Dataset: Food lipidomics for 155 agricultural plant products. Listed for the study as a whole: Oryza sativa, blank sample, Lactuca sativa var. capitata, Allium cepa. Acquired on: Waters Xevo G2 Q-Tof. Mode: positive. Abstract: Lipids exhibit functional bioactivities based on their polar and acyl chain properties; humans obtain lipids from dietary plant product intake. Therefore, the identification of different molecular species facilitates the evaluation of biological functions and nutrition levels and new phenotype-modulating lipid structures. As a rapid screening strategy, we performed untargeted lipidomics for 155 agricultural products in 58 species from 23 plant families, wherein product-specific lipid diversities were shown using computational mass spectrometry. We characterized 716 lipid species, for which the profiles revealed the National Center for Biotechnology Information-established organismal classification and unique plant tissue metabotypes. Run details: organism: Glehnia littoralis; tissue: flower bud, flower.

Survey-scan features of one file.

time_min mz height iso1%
12.47 251.183 4.5e2 -
12.47 428.377 4.0e2 -
12.48 1395.368 5.8e2 -
12.48 718.539 5.7e2 -
12.48 183.150 4.0e2 -
12.48 279.159 7.8e2 -
12.48 167.036 5.2e2 -
12.49 209.083 5.3e2 -
12.49 427.378 6.5e2 35
12.49 155.118 3.0e2 -
12.49 719.456 2.5e2 -
12.50 188.959 8.1e2 -
12.50 900.792 6.4e2 70
12.50 128.109 5.3e2 -
12.50 129.101 4.0e2 -
12.50 715.500 3.7e2 -
12.51 391.282 1.7e3 30
12.51 690.504 8.6e2 -
12.51 139.124 6.6e2 -
12.51 118.083 5.1e2 -
12.51 151.126 4.3e2 -
12.51 692.533 3.7e2 -
12.51 188.961 7.2e2 -
12.51 167.032 3.6e2 -
12.51 902.838 2.7e2 -
12.52 1515.425 3.3e2 -
12.52 714.500 5.6e2 -
12.52 183.151 3.9e2 -
12.52 691.499 2.9e2 -
12.52 171.155 2.8e2 -
12.53 718.531 4.3e2 -
12.53 199.169 3.2e2 -
12.53 129.065 2.5e2 -
12.54 129.106 5.4e2 -
12.54 137.105 4.3e2 -
12.54 695.464 3.4e2 -
12.54 697.480 2.7e2 -
12.54 758.569 3.6e2 -
12.55 206.150 3.0e2 -
12.55 695.457 5.0e2 -
12.56 111.093 1.0e3 -
12.56 169.134 8.9e2 -
12.56 301.221 5.8e2 -
12.56 128.106 5.5e2 -
12.56 427.371 4.3e2 -
12.57 190.958 9.5e2 -
12.57 719.543 3.1e2 -
12.57 338.338 2.5e2 -
12.57 690.501 8.3e2 -
12.57 719.465 3.2e2 -
12.58 450.356 3.5e2 -
12.58 371.315 2.8e2 -
12.58 207.157 3.7e2 -
12.59 207.161 9.3e2 -
12.59 301.213 5.5e2 -
12.59 692.513 2.9e2 -
12.59 170.130 1.3e3 -
12.61 427.381 5.3e2 -
12.61 219.171 3.9e2 -
12.61 151.121 3.8e2 -
12.61 158.151 2.5e2 -
12.61 673.468 3.7e2 -
12.61 392.285 6.2e2 -
12.61 691.508 4.1e2 -
12.62 716.516 7.4e2 -
12.62 139.129 3.8e2 -
12.62 183.148 3.6e2 -
12.62 234.056 3.2e2 -
12.62 151.130 2.5e2 -
12.63 301.219 3.3e2 -
12.64 147.937 4.0e2 -
12.64 118.087 2.5e2 -
12.64 716.526 7.9e2 -
12.64 900.802 7.4e2 -
12.64 692.522 3.2e2 -
12.64 111.090 9.6e2 -
12.64 575.517 3.1e2 -
12.65 279.165 2.8e2 -
12.65 129.103 5.2e2 -
12.65 167.036 4.0e2 -
12.65 715.496 3.0e2 -
12.65 413.261 2.5e2 -
12.66 391.276 1.8e3 -
12.66 758.567 3.2e2 -
12.66 114.092 5.3e2 -
12.66 692.499 3.0e2 -
12.67 188.957 1.1e3 -
12.67 690.491 8.4e2 -
12.67 601.510 4.6e2 -
12.67 155.117 2.9e2 -
12.67 714.525 2.9e2 -
12.67 198.162 2.7e2 -
12.68 125.106 6.6e2 -
12.68 129.098 3.7e2 -
12.68 185.114 3.0e2 -
12.68 716.519 6.7e2 -
12.68 719.548 6.3e2 -
12.68 714.503 6.3e2 -
12.68 125.100 3.1e2 -
12.68 279.157 3.8e2 -
12.69 169.133 6.5e2 -
12.69 693.514 5.1e2 -
12.69 156.139 2.8e2 -
12.70 715.505 9.4e2 -
12.70 902.803 4.0e2 -
12.70 692.526 2.9e2 -
12.71 171.149 6.5e2 -
12.71 719.531 6.0e2 -
12.71 697.477 3.6e2 -
12.71 688.491 2.6e2 -
12.71 697.490 4.9e2 -
12.72 714.488 7.9e2 -
12.72 673.467 2.9e2 -
12.73 714.521 4.8e2 -
12.73 183.144 4.6e2 -
12.73 194.117 2.6e2 -
12.74 718.532 6.9e2 -
12.74 128.104 3.2e2 -
12.74 715.503 5.4e2 -
12.74 241.205 4.5e2 -
12.75 699.492 3.6e2 -
12.76 716.521 1.2e3 -
12.76 391.283 6.8e2 -
12.76 171.140 2.6e2 -
12.76 691.510 5.2e2 -
12.76 147.932 1.3e3 -
12.76 237.186 2.5e2 -
12.77 575.496 6.6e2 -
12.77 697.470 5.5e2 -
12.78 714.505 8.7e2 40
12.78 695.454 3.9e2 -
12.78 692.507 5.7e2 -
12.78 719.436 3.5e2 -
12.78 207.158 2.9e2 -
12.78 155.116 2.8e2 -
12.78 427.370 2.6e2 -
12.79 690.508 1.4e3 -
12.79 188.958 1.1e3 -
12.79 719.527 4.5e2 -
12.79 149.021 4.2e2 -
12.79 125.107 3.5e2 -
12.79 169.136 9.4e2 -
12.79 157.083 3.0e2 -
12.80 900.798 7.7e2 -
12.80 902.814 5.6e2 -
12.80 137.108 2.8e2 -
12.80 691.521 3.1e2 -
12.81 251.183 3.9e2 -
12.81 718.550 7.2e2 -
12.81 183.148 3.6e2 -
12.81 695.467 2.8e2 -
12.82 690.501 1.1e3 -
12.82 188.954 7.2e2 -
12.82 241.201 5.3e2 -
12.82 149.930 1.7e3 -
12.82 715.501 5.0e2 -
12.82 717.530 4.7e2 -
12.82 898.786 4.1e2 -
12.82 171.149 4.0e2 -
12.83 207.159 3.6e2 -
12.83 203.031 2.8e2 -
12.83 719.558 2.5e2 -
12.83 900.804 1.1e3 -
12.84 690.519 1.5e3 -
12.84 128.107 7.6e2 -
12.84 169.135 5.2e2 -
12.84 169.125 3.7e2 -
12.85 149.933 8.8e2 -
12.85 271.089 3.6e2 -
12.86 758.570 5.6e2 -
12.86 139.044 4.9e2 -
12.86 782.577 3.5e2 -
12.86 714.511 9.5e2 -
12.86 715.524 3.8e2 -
12.87 190.958 9.4e2 -
12.87 903.819 9.0e2 -
12.87 902.831 6.4e2 -
12.87 165.069 2.7e2 -
12.88 714.504 6.9e2 -
12.88 692.490 3.4e2 -
12.89 149.019 4.4e2 -
12.89 169.137 3.3e2 -
12.89 217.043 2.6e2 -
12.90 271.096 5.1e2 -
12.90 195.120 2.5e2 -
12.90 183.149 2.5e2 -
12.91 760.587 4.4e2 -
12.91 118.086 4.1e2 -
12.91 146.113 2.7e2 -
12.92 142.120 4.0e2 -
12.92 718.543 3.4e2 -
12.93 691.512 3.3e2 -
12.94 203.036 4.9e2 -
12.94 207.149 3.3e2 -
12.95 169.134 3.8e2 -
12.95 188.959 1.2e3 -
12.95 171.139 3.3e2 -
12.96 149.932 9.5e2 -
12.96 716.529 4.1e2 -
12.97 149.021 4.6e2 -
